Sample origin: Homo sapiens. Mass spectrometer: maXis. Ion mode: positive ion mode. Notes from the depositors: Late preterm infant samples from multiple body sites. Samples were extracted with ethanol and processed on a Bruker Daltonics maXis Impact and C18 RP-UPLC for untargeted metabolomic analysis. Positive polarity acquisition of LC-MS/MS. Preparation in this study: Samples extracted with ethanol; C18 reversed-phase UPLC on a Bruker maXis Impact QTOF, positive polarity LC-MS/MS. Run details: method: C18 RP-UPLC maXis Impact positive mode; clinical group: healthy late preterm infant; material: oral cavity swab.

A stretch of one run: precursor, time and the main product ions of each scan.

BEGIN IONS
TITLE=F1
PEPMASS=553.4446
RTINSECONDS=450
71.089 8
85.104 17
89.062 77
133.089 100
134.093 6
177.117 41
183.216 10
340.227 19
340.731 7
371.238 7
END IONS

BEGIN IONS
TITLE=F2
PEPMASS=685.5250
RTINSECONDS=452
71.087 8
85.103 11
89.062 60
117.094 8
127.151 7
133.089 100
134.093 7
177.117 47
183.216 18
355.293 7
END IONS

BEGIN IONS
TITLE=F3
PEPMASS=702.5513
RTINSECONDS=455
85.103 9
89.062 45
127.151 9
133.089 100
177.116 47
183.216 21
221.144 14
503.318 12
685.524 19
702.552 31
END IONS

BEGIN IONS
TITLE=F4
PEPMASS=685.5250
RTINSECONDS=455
85.103 16
89.062 62
127.150 11
133.089 100
177.117 51
221.144 15
355.289 32
619.452 11
636.428 13
651.391 23
END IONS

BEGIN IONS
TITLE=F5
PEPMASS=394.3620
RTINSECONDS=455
71.088 24
85.103 20
89.062 86
97.105 11
113.134 11
133.089 83
151.100 42
159.118 13
177.115 19
195.127 100
END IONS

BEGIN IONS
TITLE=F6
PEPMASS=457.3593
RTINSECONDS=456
189.169 6
207.180 10
215.148 2
229.165 9
233.159 5
247.176 4
399.315 2
437.352 7
455.362 6
457.360 100
END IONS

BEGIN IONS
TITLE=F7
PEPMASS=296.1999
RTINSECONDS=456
161.069 40
163.032 29
183.082 41
189.051 16
205.095 29
207.059 74
233.075 34
251.086 79
277.100 41
296.200 100
END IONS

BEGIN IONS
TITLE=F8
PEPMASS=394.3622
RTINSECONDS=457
85.103 28
89.062 78
133.090 100
151.099 38
177.119 11
195.127 78
196.130 9
230.161 14
251.086 8
377.339 10
END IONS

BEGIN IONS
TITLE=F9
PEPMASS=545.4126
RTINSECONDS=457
133.090 1
487.371 1
503.335 1
543.399 3
545.414 100
END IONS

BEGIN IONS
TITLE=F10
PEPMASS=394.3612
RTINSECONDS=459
71.088 13
85.104 29
89.062 100
99.120 8
107.073 7
133.088 76
151.101 16
177.117 15
195.127 70
377.335 13
END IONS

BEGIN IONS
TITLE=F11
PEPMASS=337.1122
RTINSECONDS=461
105.036 7
149.061 5
161.069 7
181.042 12
207.059 7
233.074 7
251.081 10
277.101 8
337.113 100
END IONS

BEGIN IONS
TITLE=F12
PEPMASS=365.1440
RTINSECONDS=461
105.035 5
207.058 9
243.103 6
251.083 9
275.198 7
362.747 5
365.144 100
END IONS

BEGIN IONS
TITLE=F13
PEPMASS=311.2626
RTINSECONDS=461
95.051 3
95.089 5
105.036 33
149.063 100
293.253 5
311.262 26
END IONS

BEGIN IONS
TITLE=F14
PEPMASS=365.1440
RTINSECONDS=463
105.034 6
151.102 5
201.155 7
237.105 14
243.107 7
249.128 5
365.142 100
END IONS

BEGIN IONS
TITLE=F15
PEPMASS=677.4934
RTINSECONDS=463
133.089 1
337.110 22
338.115 3
365.143 36
366.146 6
675.456 2
677.494 100
END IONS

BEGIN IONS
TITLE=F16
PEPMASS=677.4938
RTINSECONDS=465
337.057 1
337.111 25
338.114 2
365.143 39
366.148 8
675.415 1
675.462 2
677.494 100
END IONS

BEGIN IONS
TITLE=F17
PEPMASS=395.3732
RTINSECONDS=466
95.087 27
105.073 37
131.088 39
133.104 69
145.104 98
147.120 59
157.104 29
159.120 98
173.137 33
395.375 100
END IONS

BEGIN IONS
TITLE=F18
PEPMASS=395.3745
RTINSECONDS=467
89.063 20
95.088 29
131.087 29
133.104 47
145.104 100
147.120 51
157.104 25
159.120 80
173.137 23
395.373 66
END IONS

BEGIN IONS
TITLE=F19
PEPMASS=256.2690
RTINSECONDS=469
88.078 8
95.084 2
102.093 10
116.109 4
130.128 3
207.060 2
256.269 100
END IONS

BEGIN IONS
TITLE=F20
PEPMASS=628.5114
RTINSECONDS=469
89.061 59
133.089 100
177.116 46
197.231 20
285.285 12
337.110 20
415.263 17
611.485 27
612.487 12
628.506 15
END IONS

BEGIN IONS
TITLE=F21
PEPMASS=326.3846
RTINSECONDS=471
95.086 1
184.211 2
186.225 19
187.227 2
251.087 1
277.103 1
326.385 100
END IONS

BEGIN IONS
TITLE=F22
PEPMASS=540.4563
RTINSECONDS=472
85.102 10
89.062 84
133.089 100
177.117 54
197.230 14
239.154 12
283.179 15
285.286 13
327.207 37
523.428 25
END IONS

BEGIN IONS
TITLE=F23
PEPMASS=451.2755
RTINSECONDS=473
89.061 8
133.089 10
229.162 8
233.157 9
239.155 6
383.337 11
395.215 8
435.335 8
448.319 6
451.275 100
END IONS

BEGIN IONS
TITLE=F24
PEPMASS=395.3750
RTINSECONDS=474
81.072 25
95.087 31
105.072 28
131.088 29
133.104 43
145.104 100
147.120 47
159.120 98
173.137 26
395.375 63
END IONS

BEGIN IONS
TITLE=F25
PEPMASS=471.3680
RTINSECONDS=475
153.096 2
161.134 2
383.332 3
425.349 4
453.345 10
454.345 4
455.357 2
469.331 3
469.354 3
471.374 100
END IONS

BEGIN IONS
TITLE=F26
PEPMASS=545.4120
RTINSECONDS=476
117.093 1
233.080 1
331.218 1
337.109 4
447.307 1
505.343 1
542.373 1
543.342 2
543.391 2
545.412 100
END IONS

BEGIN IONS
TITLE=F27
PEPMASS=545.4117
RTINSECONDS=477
121.066 1
233.080 1
333.286 1
337.113 3
338.112 1
389.255 1
447.305 1
543.333 1
543.388 2
545.412 100
END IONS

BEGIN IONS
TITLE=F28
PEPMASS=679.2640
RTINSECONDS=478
337.111 51
338.116 10
365.078 3
365.142 100
366.145 21
367.150 3
677.491 39
END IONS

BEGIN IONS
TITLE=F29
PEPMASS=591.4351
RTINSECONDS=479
393.360 2
411.370 100
412.374 31
413.376 6
429.381 5
589.439 73
591.443 5
END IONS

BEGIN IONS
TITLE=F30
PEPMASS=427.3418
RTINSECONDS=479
135.118 3
145.104 3
157.103 3
243.178 3
311.303 8
381.321 24
382.323 7
383.328 3
425.343 2
427.345 100
END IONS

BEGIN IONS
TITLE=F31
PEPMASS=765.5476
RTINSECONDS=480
177.116 1
337.109 5
338.115 2
449.311 36
450.314 12
451.271 1
451.315 3
762.499 1
763.487 2
765.547 100
END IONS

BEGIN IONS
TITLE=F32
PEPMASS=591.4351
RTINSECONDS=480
411.369 100
412.373 31
413.374 5
429.380 4
589.438 38
591.441 4
END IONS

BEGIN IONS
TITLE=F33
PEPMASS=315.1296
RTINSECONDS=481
105.035 41
106.039 2
149.063 100
150.067 12
END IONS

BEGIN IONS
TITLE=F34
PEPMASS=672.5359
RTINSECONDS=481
89.061 67
133.088 100
177.116 59
221.142 17
285.284 13
459.285 16
655.516 23
669.462 26
670.437 14
672.539 22
END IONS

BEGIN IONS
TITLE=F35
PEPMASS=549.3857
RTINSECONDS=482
155.070 1
233.080 1
337.112 6
338.111 1
421.224 1
546.304 1
546.414 12
547.372 6
547.417 4
549.385 100
END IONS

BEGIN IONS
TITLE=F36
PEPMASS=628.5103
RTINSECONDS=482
89.061 56
127.153 10
133.088 100
134.093 14
177.115 34
221.142 13
285.283 15
611.477 18
625.432 10
628.509 18
END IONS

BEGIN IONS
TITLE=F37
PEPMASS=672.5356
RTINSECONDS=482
89.061 52
133.088 100
163.079 15
177.117 38
197.227 21
285.283 21
655.512 24
669.445 18
670.457 19
672.537 24
END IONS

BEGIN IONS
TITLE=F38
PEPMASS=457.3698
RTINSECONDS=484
135.120 5
175.153 6
193.164 4
215.147 5
403.344 4
421.354 52
422.357 16
437.349 15
439.365 14
455.360 100
END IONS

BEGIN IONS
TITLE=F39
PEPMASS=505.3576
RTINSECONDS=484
121.103 1
156.072 1
199.098 2
337.173 2
501.389 1
502.272 1
502.388 32
503.348 3
503.392 10
505.358 100
END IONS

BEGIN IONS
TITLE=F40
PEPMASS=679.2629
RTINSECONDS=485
337.111 48
338.112 10
365.142 100
366.144 21
367.149 3
677.490 14
END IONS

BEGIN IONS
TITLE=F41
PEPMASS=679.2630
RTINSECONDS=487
337.111 48
338.115 11
365.143 100
366.145 22
367.148 3
514.419 2
677.488 5
END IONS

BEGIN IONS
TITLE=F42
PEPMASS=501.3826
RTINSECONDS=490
135.082 2
189.119 2
498.287 7
499.288 2
499.338 3
499.359 3
501.382 100
END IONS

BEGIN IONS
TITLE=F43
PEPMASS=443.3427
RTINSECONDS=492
109.105 5
121.104 5
145.103 5
259.039 5
340.279 6
389.182 5
423.332 15
424.335 5
441.332 35
443.342 100
END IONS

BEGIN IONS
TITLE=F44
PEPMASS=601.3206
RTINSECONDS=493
179.071 12
259.039 15
315.103 38
316.106 6
471.184 10
499.250 12
527.246 15
545.258 16
546.260 4
601.321 100
END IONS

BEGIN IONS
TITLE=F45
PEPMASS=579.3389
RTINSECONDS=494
152.997 7
162.982 8
180.993 46
199.004 9
219.009 8
235.005 31
237.056 9
244.989 18
263.000 100
319.063 14
END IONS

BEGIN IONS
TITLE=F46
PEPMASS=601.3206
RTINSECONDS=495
179.071 11
259.039 13
315.102 36
316.106 5
471.183 8
499.252 10
501.265 5
527.246 15
545.257 17
601.321 100
END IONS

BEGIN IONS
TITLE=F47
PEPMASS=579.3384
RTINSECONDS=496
162.982 8
180.993 51
199.004 9
219.009 8
235.005 34
237.056 8
244.989 20
263.000 100
264.003 9
319.062 14
END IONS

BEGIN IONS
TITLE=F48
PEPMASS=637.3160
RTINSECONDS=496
147.120 7
337.029 22
393.092 34
469.126 6
525.188 32
526.191 9
581.251 100
582.255 31
583.259 6
637.315 44
END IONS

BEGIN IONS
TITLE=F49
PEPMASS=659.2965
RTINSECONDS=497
133.089 1
177.115 1
391.170 1
582.257 1
583.261 2
601.315 2
639.323 2
656.460 1
657.466 17
659.297 100
END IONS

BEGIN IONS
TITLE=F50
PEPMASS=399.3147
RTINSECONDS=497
115.965 4
147.119 7
149.064 5
161.136 6
311.300 6
397.306 8
399.318 100
END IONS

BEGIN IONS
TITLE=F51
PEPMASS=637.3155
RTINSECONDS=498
147.119 7
337.029 29
393.092 38
394.096 6
525.189 31
526.192 9
581.252 100
582.255 33
583.259 6
637.315 39
END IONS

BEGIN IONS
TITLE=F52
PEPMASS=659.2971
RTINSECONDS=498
133.088 1
147.118 1
337.112 2
391.171 2
527.190 1
583.252 1
639.323 2
656.470 2
657.464 14
659.297 100
END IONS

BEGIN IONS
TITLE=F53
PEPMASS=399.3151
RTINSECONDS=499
109.102 4
147.116 5
149.067 5
161.132 3
311.301 6
312.310 4
381.319 4
397.298 10
399.315 100
END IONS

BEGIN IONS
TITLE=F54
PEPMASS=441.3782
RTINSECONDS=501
95.087 41
109.103 41
121.104 68
135.119 45
137.134 39
149.135 50
159.120 38
405.356 56
438.513 38
439.327 100
END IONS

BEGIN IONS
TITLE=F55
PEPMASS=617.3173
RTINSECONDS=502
269.141 22
315.102 29
317.178 17
415.979 21
475.998 23
477.996 44
540.014 100
558.026 36
615.438 22
617.316 94
END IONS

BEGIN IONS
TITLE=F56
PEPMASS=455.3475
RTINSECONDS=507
121.103 7
135.119 5
149.064 6
149.137 6
407.341 9
437.350 21
438.350 8
452.325 5
453.342 15
455.342 100
END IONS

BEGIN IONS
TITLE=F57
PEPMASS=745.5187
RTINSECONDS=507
133.089 3
309.289 1
310.284 2
337.106 2
365.141 2
742.501 2
743.410 1
743.471 3
743.529 4
745.517 100
END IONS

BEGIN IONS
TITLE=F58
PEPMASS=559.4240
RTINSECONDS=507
153.093 2
337.107 3
556.439 2
557.391 3
559.425 100
END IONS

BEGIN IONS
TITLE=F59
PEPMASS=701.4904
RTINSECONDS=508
310.286 3
311.292 1
337.110 2
365.138 1
698.432 1
699.460 3
699.505 3
701.490 100
END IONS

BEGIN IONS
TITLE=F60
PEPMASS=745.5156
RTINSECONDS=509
184.075 3
337.110 6
365.147 4
741.988 3
742.486 6
743.437 7
743.516 12
745.519 100
END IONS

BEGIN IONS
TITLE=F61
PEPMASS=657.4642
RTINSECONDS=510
133.089 1
177.115 1
309.281 1
337.108 2
338.111 2
339.122 1
340.124 1
654.447 2
655.447 3
657.464 100
END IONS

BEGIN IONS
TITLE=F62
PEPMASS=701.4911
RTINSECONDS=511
89.061 6
117.094 3
125.098 4
163.078 4
365.137 10
407.059 3
698.456 5
699.421 5
699.465 14
701.491 100
END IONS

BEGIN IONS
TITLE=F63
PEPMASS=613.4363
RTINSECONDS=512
310.289 1
317.177 8
337.112 2
427.364 1
610.366 1
610.429 2
611.412 19
611.915 7
613.437 100
END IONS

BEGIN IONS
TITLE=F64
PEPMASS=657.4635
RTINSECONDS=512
191.110 3
311.289 3
319.149 3
337.107 3
338.113 8
339.119 6
341.149 3
654.448 5
655.457 9
657.463 100
END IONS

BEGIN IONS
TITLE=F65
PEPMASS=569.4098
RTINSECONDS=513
368.356 4
567.382 2
569.411 100
END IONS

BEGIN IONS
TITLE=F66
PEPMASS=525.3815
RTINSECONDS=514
133.086 2
211.093 6
313.281 6
522.356 3
522.612 4
523.277 3
523.365 41
523.616 3
525.383 100
END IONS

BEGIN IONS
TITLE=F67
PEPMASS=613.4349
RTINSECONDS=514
121.068 5
177.117 7
283.268 7
317.178 27
337.112 7
610.363 6
611.420 34
611.912 14
613.435 100
END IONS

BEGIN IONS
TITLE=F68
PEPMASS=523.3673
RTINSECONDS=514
209.082 8
211.099 16
267.128 5
309.286 18
313.277 11
337.104 5
521.357 48
523.365 100
END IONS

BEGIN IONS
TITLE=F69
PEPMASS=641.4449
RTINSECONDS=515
117.093 2
297.285 2
305.159 7
325.202 8
337.108 9
389.256 3
447.301 2
639.415 3
639.452 4
641.444 100
END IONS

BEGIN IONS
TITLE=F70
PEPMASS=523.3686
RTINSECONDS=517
133.086 3
211.100 5
521.350 32
523.368 100
END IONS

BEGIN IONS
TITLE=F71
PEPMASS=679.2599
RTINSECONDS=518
337.109 46
338.112 9
365.141 100
366.144 22
367.147 4
677.466 2
END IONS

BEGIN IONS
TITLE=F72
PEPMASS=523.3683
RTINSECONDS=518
521.350 25
523.368 100
END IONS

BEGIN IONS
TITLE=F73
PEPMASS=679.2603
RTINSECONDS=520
337.109 52
338.113 9
365.141 100
366.144 22
367.146 4
677.466 2
END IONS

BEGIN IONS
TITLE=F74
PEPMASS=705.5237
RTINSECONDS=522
184.075 7
337.110 6
365.141 100
366.146 19
407.063 4
702.503 5
703.402 3
703.482 8
703.536 6
705.521 80
END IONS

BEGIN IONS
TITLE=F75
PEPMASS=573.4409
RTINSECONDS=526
107.088 2
133.088 2
149.063 2
261.112 5
337.110 15
338.114 3
365.131 2
571.392 4
571.430 4
573.441 100
END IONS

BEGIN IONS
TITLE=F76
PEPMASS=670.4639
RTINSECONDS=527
117.092 3
291.224 2
325.203 2
365.142 2
389.252 2
447.298 1
667.443 4
667.522 9
668.513 4
670.464 100
END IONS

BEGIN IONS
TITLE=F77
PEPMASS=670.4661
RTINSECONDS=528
117.092 2
175.135 2
186.127 2
337.112 2
389.256 2
447.300 3
563.383 2
667.475 3
667.527 4
670.465 100
END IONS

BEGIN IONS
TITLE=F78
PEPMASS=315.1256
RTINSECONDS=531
105.035 37
106.038 2
149.062 100
150.065 15
313.334 4
END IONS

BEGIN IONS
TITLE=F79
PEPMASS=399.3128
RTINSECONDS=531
397.333 23
399.314 100
END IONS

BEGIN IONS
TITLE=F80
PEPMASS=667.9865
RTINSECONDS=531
117.093 69
157.106 65
186.125 40
233.177 31
337.110 100
365.139 57
366.145 31
389.254 44
563.380 36
665.490 91
END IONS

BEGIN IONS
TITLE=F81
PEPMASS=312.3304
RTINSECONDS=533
88.077 14
95.048 2
105.035 19
149.062 65
150.064 2
310.319 3
312.330 100
END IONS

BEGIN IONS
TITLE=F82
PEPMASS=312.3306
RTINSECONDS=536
105.035 43
116.973 12
118.967 7
135.081 10
141.985 4
149.062 100
150.064 6
232.177 4
312.330 49
END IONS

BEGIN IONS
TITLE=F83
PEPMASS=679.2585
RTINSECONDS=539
337.109 47
338.112 8
365.141 100
366.144 22
367.146 3
END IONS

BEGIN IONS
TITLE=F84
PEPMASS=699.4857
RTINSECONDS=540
117.094 2
175.136 2
184.075 2
349.190 3
447.299 3
563.378 2
621.425 2
679.456 2
697.482 3
699.486 100
END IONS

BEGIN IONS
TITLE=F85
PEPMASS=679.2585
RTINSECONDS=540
87.045 2
108.088 3
117.092 4
175.135 2
337.109 50
338.112 9
339.112 2
365.140 100
366.143 23
367.144 3
END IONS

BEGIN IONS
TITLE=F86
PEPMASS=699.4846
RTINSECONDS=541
117.093 3
175.134 2
184.075 2
186.127 2
389.254 2
447.300 3
505.345 2
621.428 2
697.475 2
699.485 100
END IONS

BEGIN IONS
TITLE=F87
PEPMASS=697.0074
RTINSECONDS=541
117.093 60
175.134 50
186.127 50
337.110 51
389.253 62
447.294 65
505.345 76
693.462 100
694.465 55
695.474 63
END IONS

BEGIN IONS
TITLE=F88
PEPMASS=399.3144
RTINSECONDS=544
115.967 6
133.976 12
397.295 6
399.312 100
END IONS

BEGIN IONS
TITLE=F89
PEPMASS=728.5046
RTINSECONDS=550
117.093 5
186.125 4
337.106 4
724.975 6
725.503 31
725.842 26
726.173 23
726.507 10
726.849 3
728.506 100
END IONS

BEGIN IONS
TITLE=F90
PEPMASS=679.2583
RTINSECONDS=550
337.058 2
337.108 47
338.112 9
365.141 100
366.143 21
367.146 3
END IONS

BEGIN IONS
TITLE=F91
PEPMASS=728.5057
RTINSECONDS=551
117.093 5
389.256 3
505.339 3
563.385 3
724.974 3
725.503 13
725.841 12
726.176 11
726.507 4
728.506 100
END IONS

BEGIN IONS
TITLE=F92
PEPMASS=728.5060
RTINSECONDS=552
117.093 4
447.293 3
505.338 3
563.383 3
621.425 3
725.508 9
725.840 12
726.175 9
726.508 4
728.507 100
END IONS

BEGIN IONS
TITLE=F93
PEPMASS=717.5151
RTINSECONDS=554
115.077 41
117.092 100
175.135 67
233.176 37
389.254 71
447.298 85
505.340 99
563.380 52
621.423 49
679.466 48
END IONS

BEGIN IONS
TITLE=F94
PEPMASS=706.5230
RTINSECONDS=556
87.046 12
99.082 7
108.088 10
115.076 8
117.092 24
157.123 10
175.135 11
233.176 7
365.140 100
366.145 20
END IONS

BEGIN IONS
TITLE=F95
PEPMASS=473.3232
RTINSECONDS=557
229.099 3
249.070 16
305.133 50
306.136 8
361.197 100
362.202 23
363.205 3
417.260 24
418.261 7
473.323 6
END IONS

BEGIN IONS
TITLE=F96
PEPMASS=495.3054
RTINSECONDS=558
337.111 3
495.305 100
END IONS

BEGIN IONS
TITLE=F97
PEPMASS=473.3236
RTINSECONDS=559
249.071 16
305.135 46
306.139 12
337.111 6
361.127 3
361.197 100
362.200 28
417.261 27
418.266 5
471.356 3
END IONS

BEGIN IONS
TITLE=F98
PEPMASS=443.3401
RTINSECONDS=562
119.088 5
179.070 13
333.118 8
389.175 10
441.321 7
443.338 100
END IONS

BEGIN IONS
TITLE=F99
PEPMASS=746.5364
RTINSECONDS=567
115.076 49
117.093 92
175.135 75
233.178 49
389.255 84
447.298 100
505.339 54
563.379 65
621.426 64
679.469 59
END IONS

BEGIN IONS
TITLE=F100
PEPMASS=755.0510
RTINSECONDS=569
115.077 48
117.092 75
175.135 100
337.108 52
389.252 74
447.297 89
505.336 84
563.380 84
621.427 57
679.464 58
END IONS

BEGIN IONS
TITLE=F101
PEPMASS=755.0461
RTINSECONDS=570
115.077 65
117.093 97
175.134 54
337.109 76
389.256 68
447.295 100
563.376 62
751.516 58
753.475 52
753.543 56
END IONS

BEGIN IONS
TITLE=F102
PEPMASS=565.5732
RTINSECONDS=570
281.296 10
282.281 100
283.288 26
299.315 19
309.328 17
310.316 95
311.318 31
327.340 31
337.109 9
565.574 12
END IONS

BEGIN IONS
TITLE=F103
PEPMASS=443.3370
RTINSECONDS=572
149.135 5
333.112 6
389.174 8
443.340 100
END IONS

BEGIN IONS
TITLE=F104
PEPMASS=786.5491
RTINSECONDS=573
117.092 6
175.136 5
184.074 6
186.127 4
337.107 7
389.251 4
447.297 5
505.342 6
563.382 5
786.546 100
END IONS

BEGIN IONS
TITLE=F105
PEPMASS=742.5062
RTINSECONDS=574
337.110 6
365.139 4
389.257 5
563.375 4
740.572 4
742.503 100
END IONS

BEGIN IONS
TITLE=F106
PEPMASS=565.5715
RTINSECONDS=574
281.303 14
282.281 84
283.288 23
299.310 26
300.315 8
309.330 13
310.314 100
311.323 19
327.339 28
337.107 9
END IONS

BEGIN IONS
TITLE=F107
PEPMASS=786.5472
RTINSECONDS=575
117.092 4
175.136 4
186.126 3
389.256 2
447.296 3
505.339 3
563.378 3
621.424 4
737.506 2
786.547 100
END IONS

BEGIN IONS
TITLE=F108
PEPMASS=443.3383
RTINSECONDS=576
179.070 6
259.039 5
389.181 5
441.314 6
443.337 100
END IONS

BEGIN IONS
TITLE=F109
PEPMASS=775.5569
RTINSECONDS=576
117.092 100
157.125 42
175.134 67
186.125 39
389.255 78
447.296 84
505.340 55
563.382 63
621.423 53
679.463 37
END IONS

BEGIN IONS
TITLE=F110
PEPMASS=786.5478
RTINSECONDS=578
117.092 4
175.137 2
233.178 2
389.255 4
447.298 5
505.339 4
563.382 3
621.422 2
679.467 3
786.548 100
END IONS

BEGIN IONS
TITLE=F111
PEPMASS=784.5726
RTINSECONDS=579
117.093 72
175.135 73
186.126 42
233.176 43
389.253 100
447.297 75
505.338 91
563.380 69
621.426 95
679.463 56
END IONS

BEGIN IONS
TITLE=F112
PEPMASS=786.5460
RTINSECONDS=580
117.092 3
186.126 2
389.256 4
447.297 4
505.337 4
563.380 4
621.425 3
679.469 3
737.509 2
786.548 100
END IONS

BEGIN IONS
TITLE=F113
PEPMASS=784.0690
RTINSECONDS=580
117.092 88
157.124 57
175.136 82
186.127 76
389.256 86
447.294 87
505.338 100
563.383 80
621.422 100
737.505 50
END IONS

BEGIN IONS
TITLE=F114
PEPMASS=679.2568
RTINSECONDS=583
337.108 47
338.112 8
365.139 100
366.142 22
367.145 3
END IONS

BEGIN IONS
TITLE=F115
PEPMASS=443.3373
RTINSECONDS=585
259.034 4
389.168 7
443.338 100
END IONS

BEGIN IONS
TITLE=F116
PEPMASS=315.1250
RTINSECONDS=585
105.035 28
106.036 3
149.062 100
150.064 11
312.363 2
END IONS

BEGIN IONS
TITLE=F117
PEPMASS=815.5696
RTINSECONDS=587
117.092 4
186.126 2
337.107 5
389.252 4
447.294 5
563.383 3
621.424 4
679.475 3
737.515 3
815.569 100
END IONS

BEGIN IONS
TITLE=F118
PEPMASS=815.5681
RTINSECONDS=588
117.092 4
186.128 3
337.106 3
389.256 3
447.295 4
505.337 4
563.377 4
621.424 3
679.462 2
815.568 100
END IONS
